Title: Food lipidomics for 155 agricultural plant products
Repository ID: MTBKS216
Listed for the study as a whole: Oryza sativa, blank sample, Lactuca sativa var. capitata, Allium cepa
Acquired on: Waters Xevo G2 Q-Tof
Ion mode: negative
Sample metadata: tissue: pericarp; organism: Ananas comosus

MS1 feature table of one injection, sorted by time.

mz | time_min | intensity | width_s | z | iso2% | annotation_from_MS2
221.845 | 0.08 | 8.6e2 | 2 | - | - |
221.842 | 0.15 | 1.3e3 | 5 | - | - |
199.806 | 0.15 | 8.6e2 | 2 | - | - |
180.840 | 0.15 | 8.5e2 | 5 | - | - |
180.838 | 0.20 | 9.2e2 | 3 | - | - |
377.088 | 0.23 | 8.9e3 | 4 | - | - |
404.106 | 0.23 | 7.6e3 | 4 | - | - |
341.110 | 0.25 | 6.8e4 | 6 | - | - |
862.250 | 0.25 | 1.7e4 | 5 | - | - |
387.117 | 0.25 | 8.6e3 | 6 | - | - |
179.057 | 0.25 | 7.8e3 | 6 | - | - |
819.237 | 0.25 | 5.8e3 | 7 | - | - |
113.024 | 0.25 | 5.8e3 | 6 | - | - |
496.247 | 0.25 | 5.1e3 | 5 | - | - |
101.025 | 0.25 | 3.7e3 | 6 | - | - |
215.032 | 0.25 | 1.7e3 | 6 | - | - |
685.206 | 0.25 | 1.7e3 | 7 | - | - |
173.046 | 0.25 | 1.6e3 | 5 | - | - |
158.977 | 0.25 | 1.3e3 | 7 | - | - |
415.105 | 0.29 | 8.7e4 | 7 | - | - | C21H19O9-
429.120 | 0.29 | 2.9e4 | 8 | - | - |
413.126 | 0.29 | 2.1e4 | 6 | - | - |
173.010 | 0.29 | 1.7e4 | 7 | 1 | - |
142.998 | 0.29 | 1.3e4 | 5 | - | - |
191.057 | 0.29 | 8.0e3 | 7 | - | - |
112.988 | 0.29 | 7.3e3 | 5 | - | - |
129.019 | 0.29 | 2.6e3 | 7 | - | - |
175.025 | 0.29 | 2.4e3 | 5 | - | - |
205.036 | 0.29 | 2.3e3 | 8 | - | - |
111.009 | 0.29 | 1.7e3 | 10 | - | - |
149.044 | 0.29 | 1.2e3 | 7 | - | - |
100.934 | 0.29 | 1.1e3 | 9 | - | - |
191.020 | 0.32 | 2.9e3 | 8 | - | - |
175.062 | 0.32 | 1.7e3 | 6 | - | - |
1171.555 | 0.32 | 1.3e3 | 10 | - | - |
180.842 | 0.32 | 1.2e3 | 13 | - | - |
781.437 | 0.32 | 1.1e3 | 10 | 1 | - |
619.385 | 0.36 | 3.5e3 | 10 | - | - |
133.014 | 0.37 | 1.1e4 | 7 | 1 | - |
134.866 | 0.41 | 8.7e2 | 3 | - | - |
180.838 | 0.41 | 1.1e3 | 11 | - | - |
620.391 | 0.42 | 1.6e3 | 8 | - | - |
111.010 | 0.48 | 1.3e3 | 7 | - | - |
115.004 | 0.50 | 4.4e3 | 24 | - | - |
337.058 | 0.50 | 2.7e3 | 25 | - | - |
795.453 | 0.50 | 1.0e3 | 12 | - | - |
180.837 | 0.53 | 8.6e2 | 7 | - | - |
331.949 | 0.55 | 2.6e3 | 9 | 1 | - |
225.957 | 0.55 | 1.1e3 | 6 | - | - |
191.020 | 0.56 | 1.4e3 | 6 | - | - |
331.947 | 0.64 | 2.3e3 | 9 | - | - |
191.021 | 0.66 | 9.4e2 | 5 | - | - |
485.329 | 0.75 | 1.3e3 | 5 | - | - |
191.021 | 0.78 | 9.0e2 | 4 | - | - |
337.061 | 0.80 | 1.4e3 | 2 | - | - |
320.713 | 0.82 | 9.8e2 | 2 | - | - |
191.018 | 0.85 | 9.8e2 | 2 | - | - |
221.902 | 0.86 | 8.6e2 | 7 | - | - |
331.948 | 0.87 | 1.7e3 | 4 | - | - |
337.056 | 0.89 | 1.3e3 | 12 | - | - |
180.840 | 0.89 | 1.1e3 | 34 | - | - |
331.944 | 0.95 | 1.2e3 | 3 | - | - |
603.390 | 1.01 | 8.8e2 | 8 | - | - |
180.842 | 1.05 | 1.0e3 | 4 | - | - |
337.056 | 1.06 | 1.2e3 | 4 | - | - |
221.903 | 1.08 | 9.3e2 | 4 | - | - |
100.933 | 1.09 | 9.6e2 | 2 | - | - |
173.010 | 1.12 | 1.2e3 | 4 | - | - |
779.466 | 1.13 | 1.1e3 | 4 | - | - |
320.716 | 1.13 | 9.9e2 | 3 | - | - |
111.006 | 1.15 | 8.7e2 | 3 | - | - |
221.902 | 1.17 | 1.1e3 | 2 | - | - |
176.840 | 1.18 | 1.3e3 | 2 | - | - |
121.041 | 1.22 | 8.8e2 | 1 | - | - |
221.902 | 1.24 | 9.2e2 | 5 | - | - |
180.840 | 1.26 | 1.2e3 | 8 | - | - |
513.357 | 1.27 | 1.3e3 | 6 | 1 | - |
173.009 | 1.34 | 1.3e3 | 4 | - | - |
158.977 | 1.34 | 9.1e2 | 2 | - | - |
191.015 | 1.36 | 8.6e2 | 2 | - | - |
180.840 | 1.37 | 1.0e3 | 4 | - | - |
221.903 | 1.47 | 1.3e3 | 5 | - | - |
100.934 | 1.47 | 9.1e2 | 2 | - | - |
109.041 | 1.47 | 1.1e3 | 2 | - | - |
176.843 | 1.51 | 1.9e3 | 21 | - | - |
173.010 | 1.51 | 1.1e3 | 3 | - | - |
180.840 | 1.52 | 1.2e3 | 13 | - | - |
173.008 | 1.59 | 8.8e2 | 4 | - | - |
511.341 | 1.60 | 1.1e3 | 5 | - | - |
100.932 | 1.67 | 1.3e3 | 2 | - | - |
191.019 | 1.69 | 8.5e2 | 3 | - | - |
180.840 | 1.78 | 1.1e3 | 10 | - | - |
485.282 | 1.81 | 1.0e4 | 4 | 1 | - |
255.820 | 1.82 | 8.6e2 | 2 | - | - |
111.009 | 1.92 | 1.1e3 | 1 | - | - |
322.718 | 1.97 | 9.4e2 | 1 | - | - |
219.844 | 1.98 | 9.4e2 | 4 | - | - |
219.848 | 2.00 | 1.2e3 | 4 | - | - |
100.936 | 2.03 | 1.1e3 | 4 | - | - |
109.043 | 2.04 | 1.1e3 | 3 | - | - |
158.977 | 2.13 | 1.0e3 | 2 | - | - |
610.372 | 2.17 | 1.6e4 | 5 | 1 | 10 |
550.350 | 2.17 | 2.1e3 | 5 | 1 | - |
627.360 | 2.18 | 9.9e2 | 7 | - | - |
195.811 | 2.22 | 1.0e3 | 7 | - | - |
526.456 | 2.23 | 1.1e3 | 3 | - | - |
219.845 | 2.25 | 8.9e2 | 3 | - | - |
176.842 | 2.26 | 1.4e3 | 9 | - | - |
180.840 | 2.26 | 1.3e3 | 2 | - | - |
197.809 | 2.26 | 9.7e2 | 11 | - | - |
115.004 | 2.28 | 9.3e2 | 5 | - | - |
180.841 | 2.31 | 8.8e2 | 5 | - | - |
191.020 | 2.34 | 1.1e3 | 5 | - | - |
219.848 | 2.34 | 9.0e2 | 4 | - | - |
447.297 | 2.36 | 3.5e3 | 4 | 1 | - |
195.812 | 2.36 | 8.9e2 | 8 | - | - |
277.216 | 2.38 | 1.4e3 | 3 | 1 | - |
180.839 | 2.39 | 9.3e2 | 3 | - | - |
197.808 | 2.39 | 1.4e3 | 7 | - | - |
176.844 | 2.39 | 1.3e3 | 10 | - | - |
219.845 | 2.44 | 9.4e2 | 9 | - | - |
180.840 | 2.50 | 1.2e3 | 6 | - | - |
109.041 | 2.52 | 9.8e2 | 2 | - | - |
219.848 | 2.56 | 1.1e3 | 2 | - | - |
197.809 | 2.65 | 1.3e3 | 9 | - | - |
158.978 | 2.65 | 1.0e3 | 2 | - | - |
100.934 | 2.66 | 2.0e3 | 14 | - | - |
279.233 | 2.67 | 2.7e3 | 3 | 1 | - |
447.335 | 2.67 | 1.0e3 | 1 | - | - |
158.975 | 2.68 | 9.2e2 | 4 | - | - |
176.844 | 2.68 | 1.7e3 | 16 | - | - |
195.812 | 2.69 | 9.0e2 | 10 | - | - |
191.021 | 2.69 | 1.3e3 | 2 | - | - |
195.812 | 2.70 | 8.5e2 | 4 | - | - |
219.848 | 2.74 | 1.3e3 | 2 | - | - |
219.845 | 2.75 | 1.2e3 | 7 | - | - |
786.463 | 2.80 | 8.7e2 | 3 | - | - |
158.974 | 2.80 | 8.5e2 | 3 | - | - |
769.474 | 2.80 | 2.9e3 | 3 | 1 | - |
475.328 | 2.81 | 6.1e3 | 5 | 1 | - |
465.302 | 2.82 | 1.6e3 | 2 | 1 | 27 |
109.041 | 2.86 | 1.2e3 | 1 | - | - |
197.806 | 2.86 | 9.6e2 | 6 | - | - |
219.844 | 2.86 | 9.7e2 | 2 | - | - |
771.482 | 2.88 | 1.5e3 | 2 | 1 | - |
255.234 | 2.89 | 2.6e3 | 3 | - | - |
176.844 | 2.89 | 1.9e3 | 15 | - | - |
725.492 | 2.89 | 8.4e2 | 3 | - | - |
835.462 | 2.92 | 1.2e3 | 4 | - | - |
783.492 | 2.93 | 9.1e3 | 4 | 1 | 16 |
737.489 | 2.93 | 3.5e3 | 4 | 1 | 12 |
774.467 | 2.93 | 1.3e3 | 3 | 1 | - |
800.481 | 2.94 | 2.1e3 | 4 | 1 | 60 |
605.409 | 2.96 | 1.0e3 | 5 | - | - |
773.453 | 2.97 | 1.9e3 | 1 | - | - |
199.801 | 2.97 | 1.1e3 | 2 | - | - |
158.975 | 2.98 | 1.3e3 | 12 | - | - |
180.840 | 2.99 | 1.3e3 | 2 | - | - |
281.248 | 2.99 | 2.3e3 | 4 | 1 | - |
785.502 | 3.02 | 1.5e3 | 2 | - | - |
219.846 | 3.03 | 1.1e3 | 3 | - | - |
775.477 | 3.03 | 8.6e2 | 3 | - | - |
785.512 | 3.03 | 2.4e3 | 3 | 1 | 12 |
109.041 | 3.05 | 1.0e3 | 2 | - | - |
111.009 | 3.05 | 8.9e2 | 3 | - | - |
180.839 | 3.10 | 1.0e3 | 7 | - | - |
176.844 | 3.11 | 1.4e3 | 9 | - | - |
219.844 | 3.11 | 9.2e2 | 2 | - | - |
109.040 | 3.16 | 1.3e3 | 1 | 1 | - |
619.425 | 3.16 | 1.7e3 | 2 | 1 | - |
619.418 | 3.18 | 1.8e3 | 3 | 1 | - |
327.290 | 3.20 | 1.9e3 | 3 | 1 | - |
837.482 | 3.21 | 1.1e3 | 2 | 1 | - |
531.427 | 3.21 | 9.8e2 | 6 | - | - |
199.806 | 3.23 | 9.4e2 | 2 | - | - |
607.423 | 3.26 | 1.7e4 | 4 | 1 | 14 |
597.396 | 3.26 | 3.5e3 | 4 | 1 | 52 |
633.439 | 3.30 | 2.8e3 | 7 | 1 | - |
620.424 | 3.30 | 1.5e3 | 3 | - | - |
736.496 | 3.32 | 2.3e3 | 5 | 1 | 13 |
197.806 | 3.32 | 1.2e3 | 4 | - | - |
100.933 | 3.33 | 2.5e3 | 19 | - | - |
283.264 | 3.34 | 3.2e3 | 3 | 1 | - |
599.408 | 3.35 | 9.4e2 | 5 | 1 | - |
158.975 | 3.36 | 1.4e3 | 50 | - | - |
180.838 | 3.36 | 1.2e3 | 13 | - | - |
609.442 | 3.37 | 3.6e3 | 3 | 1 | - |
839.500 | 3.39 | 1.9e3 | 4 | - | - |
621.438 | 3.40 | 4.5e4 | 5 | 1 | 10 |
611.411 | 3.40 | 1.0e4 | 5 | 1 | 39 |
855.501 | 3.40 | 1.7e3 | 3 | - | - |
638.427 | 3.40 | 1.4e3 | 3 | - | - |
738.510 | 3.48 | 8.1e3 | 4 | 1 | 11 | C41H74NO8P [M-H]-
615.427 | 3.49 | 1.2e3 | 3 | - | - |
623.456 | 3.51 | 7.7e3 | 5 | 1 | - |
815.501 | 3.51 | 7.7e3 | 4 | 1 | 17 |
981.584 | 3.53 | 2.6e4 | 4 | - | - |
983.592 | 3.53 | 5.4e3 | 4 | 1 | - |
971.553 | 3.53 | 4.0e3 | 5 | 1 | 54 |
935.577 | 3.53 | 3.7e3 | 4 | - | - |
